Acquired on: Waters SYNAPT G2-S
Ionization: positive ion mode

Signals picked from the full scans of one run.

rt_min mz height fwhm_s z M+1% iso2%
16.26 434.243 5.8e2 2 - - -
16.27 294.218 1.3e3 46 - - -
16.27 478.266 5.7e2 2 - - -
16.31 383.290 5.6e2 2 - - -
16.31 500.286 5.4e2 3 - - -
16.31 550.317 5.7e2 7 - - -
16.32 499.299 6.0e2 2 - - -
16.34 433.252 6.8e2 1 - - -
16.34 450.344 7.2e2 12 1 33 -
16.35 500.280 5.1e2 4 - - -
16.39 531.322 7.4e2 20 - - -
16.41 279.095 6.1e2 3 - - -
16.45 158.997 7.4e2 5 - - -
16.45 372.756 5.1e2 4 - - -
16.46 279.094 5.9e2 3 - - -
16.46 564.335 5.2e2 2 - - -
16.48 395.266 6.5e2 1 - - -
16.49 374.260 5.0e2 2 - - -
16.50 500.280 6.6e2 7 - - -
16.54 395.763 8.7e2 3 - - -
16.54 500.288 5.3e2 2 1 43 -
16.61 336.230 7.9e2 3 1 25 -
16.67 433.256 5.5e2 7 - - -
16.67 478.266 6.0e2 5 - - -
16.70 388.254 5.4e2 2 - - -
16.70 210.186 5.9e2 4 - - -
16.72 500.279 5.7e2 7 1 46 -
16.75 473.324 5.5e2 5 - - -
16.82 588.375 5.4e2 2 - - -
16.82 317.199 5.7e2 7 - - -
16.83 372.758 5.8e2 1 - - -
16.83 434.239 6.3e2 2 - - -
16.84 463.246 6.7e2 2 - - -
16.90 434.242 5.3e2 2 - - -
16.90 523.338 5.0e2 2 - - -
16.91 395.758 5.8e2 2 - - -
16.93 372.757 6.5e2 6 - - -
16.94 124.025 5.1e2 2 - - -
16.94 433.237 1.8e3 36 - - -
16.99 351.196 7.8e2 6 - - -
